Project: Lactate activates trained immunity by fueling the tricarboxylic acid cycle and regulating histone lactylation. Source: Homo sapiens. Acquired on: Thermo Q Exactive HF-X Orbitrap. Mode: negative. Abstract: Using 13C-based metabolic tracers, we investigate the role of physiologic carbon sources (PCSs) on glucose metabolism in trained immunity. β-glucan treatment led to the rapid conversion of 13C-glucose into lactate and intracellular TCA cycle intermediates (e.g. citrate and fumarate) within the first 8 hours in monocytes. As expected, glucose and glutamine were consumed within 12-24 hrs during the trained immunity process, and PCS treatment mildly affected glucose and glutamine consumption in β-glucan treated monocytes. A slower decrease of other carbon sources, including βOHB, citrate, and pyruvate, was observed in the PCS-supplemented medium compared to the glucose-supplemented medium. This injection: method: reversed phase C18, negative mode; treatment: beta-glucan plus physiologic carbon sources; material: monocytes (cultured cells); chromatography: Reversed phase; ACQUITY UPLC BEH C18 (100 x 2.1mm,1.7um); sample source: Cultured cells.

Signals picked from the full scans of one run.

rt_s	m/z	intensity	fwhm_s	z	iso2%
480	172.9580	1.5e5	70	-	-
480	310.9307	1.3e4	82	-	-
481	153.0033	3.1e4	63	-	-
481	277.1442	1.3e4	4	-	-
482	110.9758	1.3e5	7	-	-
482	299.0261	1.9e4	3	-	-
483	243.1963	3.3e4	4	1	-
483	287.2224	1.3e4	3	-	-
484	283.1102	6.0e4	3	1	-
484	359.2225	4.7e4	9	1	-
484	100.9336	6.5e4	5	-	-
484	277.1806	1.4e4	3	-	-
484	447.1340	1.2e4	3	-	-
485	309.2070	6.0e4	6	1	-
485	119.0350	3.7e4	7	-	-
485	145.0507	3.2e4	9	-	-
486	254.9167	1.8e4	87	-	-
486	100.9336	6.9e4	2	-	-
486	154.9475	5.4e4	56	-	-
487	239.1651	1.3e4	4	-	-
487	366.9223	9.7e3	56	-	-
487	122.0248	7.3e4	7	-	-
487	355.2489	1.3e4	4	-	-
488	313.2383	3.5e4	4	1	-
488	179.1078	1.5e4	3	-	-
488	379.2488	4.1e4	5	1	-
489	122.0248	7.5e4	110	-	-
489	145.0507	2.7e4	2	-	-
489	173.9575	1.6e4	53	-	-
489	210.9367	1.1e4	37	-	-
489	186.9736	1.1e5	62	-	-
489	249.1494	4.2e4	3	1	-
490	330.0149	7.9e4	3	1	31
490	353.2332	2.4e4	8	-	-
491	112.9872	1.0e4	5	-	-
491	194.0823	1.2e5	3	1	-
491	241.1808	4.4e4	4	-	-
491	200.9892	2.5e4	67	-	-
491	259.1912	2.4e4	3	-	-
491	349.2019	1.2e4	5	-	-
493	309.2070	2.5e5	3	1	-
493	134.0473	5.4e4	141	-	-
493	283.1523	2.9e4	3	-	-
493	323.2226	2.3e4	4	-	-
493	337.1184	1.3e4	4	-	-
493	327.2176	1.2e4	6	-	-
493	283.1912	2.5e4	3	1	-
493	192.9706	1.5e4	71	-	-
493	315.1365	1.3e4	3	-	-
493	244.1374	1.1e4	3	-	-
494	449.1734	2.4e4	3	1	30
494	407.2469	1.7e4	44	1	-
494	379.2776	1.6e4	10	-	-
494	115.0208	1.6e4	56	-	-
494	390.2396	9.6e3	3	-	-
495	110.9758	1.4e5	12	-	-
495	459.2020	3.2e4	3	1	-
495	187.9732	1.2e4	55	-	-
495	335.1499	1.2e4	4	-	-
495	195.1390	1.6e4	4	-	-
495	397.2178	1.1e4	34	-	-
495	232.9789	1.1e4	38	-	-
496	285.2068	4.1e4	4	1	-
497	110.9758	1.4e5	2	-	-
497	267.1136	3.7e4	4	1	-
497	324.1427	1.4e4	3	-	-
497	571.4402	1.2e4	3	-	-
497	307.1525	4.5e4	3	1	-
497	287.2225	1.1e4	4	-	-
497	377.1945	1.1e4	3	-	-
497	497.1667	1.0e4	10	-	-
498	277.1806	1.9e4	3	-	-
498	379.2100	1.5e4	6	-	-
498	381.2651	1.4e4	6	-	-
498	301.1808	1.1e4	4	-	-
498	265.1805	1.0e4	3	-	-
498	379.2781	2.0e4	5	-	-
498	431.2203	1.5e4	4	-	-
498	174.0020	1.3e4	61	-	-
498	227.1652	9.7e3	10	-	-
499	395.2438	3.0e4	4	1	-
499	248.0798	2.7e4	8	2	-
500	168.9631	1.9e4	54	-	-
500	470.9936	9.6e3	3	-	-
500	291.1599	3.3e4	13	1	-
500	375.2175	2.2e4	5	1	-
501	171.1391	2.4e4	3	-	-
501	243.1963	1.6e4	4	-	-
501	232.9630	1.4e4	61	-	-
501	313.2383	1.6e5	3	1	-
501	556.2686	1.4e4	5	1	-
502	267.1962	3.4e4	4	1	-
502	517.3162	1.6e4	4	1	-
502	397.1080	1.9e5	4	1	4
502	433.0846	2.6e4	4	1	36
503	277.1443	3.8e4	3	1	-
503	443.1134	2.0e4	4	-	-
503	299.0262	1.2e4	3	-	-
503	345.0317	9.6e3	3	-	-
504	330.0150	1.5e4	5	-	-
504	170.9443	1.1e4	87	-	-
504	274.1844	1.7e4	3	-	-
505	361.2381	2.2e4	4	1	-
505	367.1915	9.8e3	3	-	-
505	319.1913	5.5e4	7	1	-
505	309.1528	3.9e4	3	1	-
505	377.2335	2.5e4	6	1	-
505	186.9295	1.8e4	88	-	-
505	289.0867	1.7e4	4	-	-
505	303.1964	1.1e5	7	1	-
505	249.1494	6.1e4	4	1	-
505	333.2070	1.4e4	8	-	-
505	278.9239	1.4e4	69	-	-
505	357.2069	1.1e4	4	-	-
506	347.1839	2.2e4	4	-	-
506	208.0978	1.4e4	4	-	-
506	415.1714	1.0e4	3	-	-
507	344.1536	1.3e4	4	-	-
507	349.2150	1.0e4	3	-	-
507	253.1807	3.9e4	4	1	-
507	298.1844	1.9e4	3	-	-
507	381.2254	1.7e4	3	-	-
507	373.2020	1.3e4	3	-	-
508	145.0507	3.0e4	25	-	-
508	499.2843	2.6e4	3	1	-
508	269.1309	2.3e4	4	-	-
508	177.1649	2.1e4	3	-	-
508	394.8906	1.3e4	87	-	-
508	377.2585	1.1e4	10	-	-
509	359.2227	1.7e5	4	1	-
509	110.9758	1.5e5	12	-	-
509	309.2069	6.6e4	6	1	-
509	180.9731	6.3e4	97	-	-
509	421.2230	2.1e4	3	-	-
509	411.1941	2.1e4	3	-	-
509	300.9503	1.6e4	58	-	-
509	431.1838	1.5e4	3	-	-
509	421.1548	1.3e4	3	-	-
509	222.1134	1.2e4	3	-	-
509	427.2099	1.1e4	4	-	-
510	330.1743	2.1e4	3	-	-
510	517.3163	1.2e4	3	-	-
510	377.2593	1.1e4	6	-	-
510	368.9380	1.0e4	31	-	-
510	238.9315	1.4e4	64	-	-
511	288.9527	4.9e4	68	-	-
511	337.2383	3.0e4	4	1	-
511	371.0658	1.4e4	4	-	-
511	335.2227	7.4e4	4	1	-
511	331.1529	1.5e4	3	-	-
511	285.2068	1.5e4	5	-	-
512	110.9758	1.6e5	5	-	-
512	75.0087	9.2e4	292	-	-
512	165.9791	8.6e4	37	-	-
512	265.1806	5.5e4	3	1	-
512	124.0404	5.1e4	111	-	-
512	278.1759	1.9e4	4	-	-
512	450.9260	1.8e4	3	-	-
512	452.9228	1.3e4	4	-	-
512	306.1742	1.9e4	3	-	-
512	396.9328	1.1e4	48	-	-
513	305.1756	1.7e4	7	-	-
514	361.2383	1.5e5	4	1	-
514	328.9453	3.0e4	52	-	-
514	241.1808	2.3e5	5	1	2
514	573.4558	1.1e4	5	-	-
515	309.1679	1.4e4	4	-	-
515	448.3064	9.7e3	3	1	-
515	377.2843	9.9e3	12	-	-
516	313.0783	8.6e4	3	1	16
516	91.0221	3.2e4	3	-	-
516	411.1941	2.6e4	4	1	31
516	421.2229	3.0e4	4	1	-
516	307.1913	2.9e4	6	1	-
516	472.2398	1.6e4	39	-	-
516	314.0774	1.5e4	3	-	-
516	297.0469	1.5e4	4	-	-
516	579.2782	1.3e4	3	-	-
516	291.1963	1.2e4	6	-	-
517	260.9577	3.9e4	70	-	-
517	250.9290	1.2e4	57	-	-
517	315.2539	3.6e4	5	1	-
517	338.2416	1.2e4	4	-	-
518	267.1963	5.1e4	4	1	-
518	299.2225	1.4e4	4	-	-
518	427.2187	1.3e4	43	-	-
518	233.1545	1.4e5	4	1	-
518	243.1963	1.0e5	4	1	-
519	379.2786	3.7e4	18	-	-
519	229.1807	2.2e4	9	-	-
519	293.2119	1.3e5	4	1	-
519	220.9654	5.1e4	90	-	-
519	285.2068	2.8e4	4	-	-
519	377.2586	1.9e4	15	-	-
520	311.2226	5.1e4	4	1	-
520	411.2508	1.1e4	61	-	-
520	281.2119	4.1e4	3	1	-
521	335.2226	6.6e4	5	1	-
521	363.2151	1.7e4	3	1	-
521	483.3110	1.4e4	3	1	-
521	635.2851	1.2e4	5	-	-
522	361.2383	7.2e4	4	1	-
522	309.1680	2.0e4	3	-	-
522	573.4558	2.0e4	3	1	-
523	177.1649	1.5e4	3	-	-
523	197.1547	3.1e4	5	1	-
523	279.1963	2.3e4	3	-	-
524	247.1701	1.1e4	4	-	-
524	580.3257	9.8e3	4	-	-
525	174.9562	8.1e4	38	-	-
525	538.2565	1.3e4	4	-	-
525	492.2725	1.0e4	4	-	-
525	324.2179	1.8e4	3	-	-
525	339.2540	1.6e4	5	-	-
526	271.2276	1.1e5	6	1	-
526	305.2120	1.7e4	5	-	-
527	337.2383	5.3e4	4	1	-
527	363.2538	2.7e4	4	1	-
527	424.9275	1.1e4	26	-	-
527	383.2408	1.0e4	3	-	-
528	315.2540	2.0e5	3	1	-
529	501.2996	5.4e4	3	1	-
529	223.0282	1.8e4	4	-	-
529	75.0087	8.6e4	20	-	-
529	385.1993	7.5e4	3	1	-
529	453.1866	2.0e4	3	-	-
529	79.3044	1.7e4	3	-	-
529	353.1887	1.3e4	3	-	-
529	375.1706	1.1e4	3	-	-
529	361.2191	1.1e4	3	-	-
529	199.0976	1.1e4	103	-	-
530	116.9286	4.3e4	75	-	-
530	335.2226	2.9e4	5	1	-
530	649.4876	1.4e4	4	-	-
530	628.3269	2.7e4	8	1	-
531	540.2721	9.2e4	6	1	-
531	377.2588	2.6e4	16	-	-
531	171.9470	1.7e4	52	-	-
531	625.4881	1.7e4	3	1	-
531	361.1997	1.6e4	3	-	-
531	368.1877	1.1e4	3	-	-
531	384.9350	1.0e4	13	-	-
531	311.2226	4.2e4	3	1	-
531	303.1963	3.7e4	5	1	-
531	300.2001	3.1e4	3	-	-
531	316.9477	2.9e4	50	-	-
531	332.1899	2.7e4	4	-	-
531	377.2613	2.3e4	8	-	-
532	501.1336	7.9e4	4	1	-
532	105.0193	1.7e4	6	-	-
532	356.9402	2.0e4	44	-	-
532	525.2614	1.9e4	7	-	-
532	339.2540	1.5e4	4	-	-
532	334.2597	1.2e4	3	-	-
532	693.5454	1.2e4	8	-	-
533	319.2277	1.2e5	4	1	-
533	248.9602	6.5e4	69	-	-
533	191.9188	1.1e4	14	-	-
534	599.4710	2.7e4	3	1	-
535	341.2121	1.1e5	4	1	-
535	335.1838	4.2e4	3	1	-
535	345.1682	1.8e4	5	-	-
535	352.1741	1.0e4	3	-	-
535	333.1352	2.9e4	3	-	-
536	339.2347	6.5e4	4	1	-
536	331.2044	3.5e4	4	1	33
536	353.1864	3.0e4	5	1	42
536	105.0193	1.8e4	6	-	-
536	338.2381	1.2e4	3	-	-
536	431.2023	7.9e4	5	1	-
536	73.8083	6.2e4	5	-	-
536	380.2051	2.3e4	4	-	-
536	499.1893	2.3e4	5	1	-
536	73.8089	1.9e4	5	-	-
536	613.4463	1.4e4	3	-	-
536	277.2170	1.3e4	4	-	-
536	74.0591	1.2e4	5	-	-
536	421.1739	1.2e4	3	-	-
537	627.5037	6.8e4	4	1	-
537	359.2226	4.7e4	6	1	-
537	405.2279	2.5e4	4	-	-
537	365.1405	2.4e4	4	-	-
537	453.1842	1.4e4	5	-	-
537	269.2119	9.2e4	12	-	-
537	313.2382	2.0e4	5	-	-
538	287.2226	2.0e4	4	-	-
538	377.2842	2.4e4	13	-	-
538	527.3152	1.9e4	3	-	-
539	221.1546	1.2e5	4	1	-
539	307.2277	1.7e4	4	-	-
540	301.2170	1.7e4	4	-	-
540	337.2383	2.5e4	4	-	-
541	311.1838	5.5e4	3	1	-
541	575.4714	4.7e4	3	1	-
541	105.0192	1.5e4	3	-	-
541	131.9444	1.4e4	62	-	-
542	377.2870	2.7e4	23	-	-
542	241.1808	2.2e4	4	-	-
542	377.2613	3.8e4	9	-	-
542	321.2433	2.6e4	4	-	-
542	331.2278	2.4e4	3	1	-
542	693.5445	1.3e4	8	-	-
542	221.9467	1.0e4	69	-	-
543	247.1701	5.2e4	4	1	-
543	357.2071	9.8e3	5	-	-
543	373.0451	2.0e4	4	-	-
543	105.0192	1.9e4	2	-	-
544	411.2151	2.5e5	3	1	3
544	250.1446	1.6e5	4	1	-
544	85.8084	5.9e4	4	-	-
544	479.2021	4.9e4	3	1	-
544	675.5049	4.2e4	3	1	-
544	428.2051	3.6e4	3	1	-
544	379.2043	3.4e4	3	1	29
544	387.2343	2.9e4	3	1	-
544	401.1863	2.5e4	4	1	44
544	85.8093	1.9e4	3	-	-
544	709.4471	1.8e4	3	1	-
544	547.1886	1.5e4	4	-	-
544	86.0593	1.4e4	4	-	-
544	325.2171	6.0e4	4	1	-
544	291.1574	2.6e4	3	-	-
544	555.4452	2.4e4	3	-	-
544	753.4829	9.8e3	3	-	-
545	661.2766	4.3e4	4	1	-
545	503.3149	2.1e4	3	-	-
545	567.2575	1.7e4	3	-	-
546	271.2276	8.7e4	4	1	-
546	291.1964	5.7e4	8	1	-
546	121.0296	4.6e4	227	-	-
546	685.4472	2.6e4	3	1	-
546	413.2546	1.3e4	3	-	-
546	126.0310	4.5e4	290	-	-
546	318.8398	1.5e4	3	-	-
546	136.0405	1.1e4	279	-	-
547	661.4455	1.1e5	3	1	-
547	455.2022	1.1e5	3	1	-
547	651.5034	9.7e4	4	1	-
547	301.2172	8.0e4	3	1	-
547	404.2052	7.7e4	3	1	-
547	355.2045	7.5e4	3	1	36
547	377.1865	7.5e4	3	1	32
547	363.2348	7.4e4	3	1	-
547	80.0592	3.3e4	3	-	-
547	639.4638	2.9e4	2	-	-
547	320.2201	2.2e4	2	-	-
547	179.1079	2.2e4	3	-	-
547	320.2423	1.9e4	3	-	-
547	402.1500	1.8e4	3	-	-
547	729.4820	1.7e4	3	1	-
547	362.2383	1.7e4	3	-	-
547	445.1737	1.2e4	3	-	-
547	477.1840	1.1e4	3	-	-
547	80.0599	1.0e4	3	-	-
547	591.1774	9.7e3	3	-	-
547	79.8083	1.5e5	2	-	-
547	523.1889	3.5e4	4	1	-
547	417.2283	2.7e4	3	-	-
547	131.0351	2.1e4	262	-	-
547	431.2409	1.8e4	3	-	-
547	633.4932	1.1e4	4	-	-
547	743.4964	9.6e3	3	-	-
548	293.2120	7.1e4	3	-	-
549	361.2383	2.4e4	4	-	-
550	309.1741	2.3e5	3	1	-
550	165.0409	1.4e5	3	-	-
550	392.2558	1.1e4	16	-	-
550	377.2585	5.1e4	8	-	-
550	166.0405	1.3e4	3	-	-
550	149.0096	1.2e4	3	-	-
551	295.2277	2.3e5	6	1	-
552	344.2311	1.5e5	4	-	-
552	334.2056	6.3e4	4	-	-
552	709.2780	2.4e4	3	1	-
552	200.1737	2.2e4	4	-	-
552	267.1574	1.8e4	3	-	-
552	328.0983	1.5e4	3	-	-
552	675.5050	1.4e4	3	1	-
552	325.2171	1.2e4	3	-	-
552	363.2153	1.0e4	5	-	-
552	379.2042	9.6e3	3	-	-
552	661.2767	1.9e5	3	1	5
552	405.2279	5.4e4	6	1	-
552	683.2602	3.8e4	3	1	-
552	234.1498	2.9e4	4	-	-
552	375.2746	2.0e4	24	-	-
552	321.1740	1.7e4	3	-	-
552	751.2484	1.2e4	3	-	-
553	77.7935	2.4e4	3	-	-
553	313.2383	2.2e4	7	-	-
553	124.0074	1.9e4	114	-	-
553	435.2951	1.5e4	20	-	-
553	293.2119	1.5e5	3	1	-
553	379.1558	9.7e4	4	1	-
553	75.0087	8.6e4	7	-	-
553	145.0507	3.7e4	38	-	-
553	447.1432	2.7e4	5	1	-
553	348.2756	1.8e4	3	-	-
553	201.1132	1.8e4	194	-	-
553	365.2312	1.7e4	3	-	-
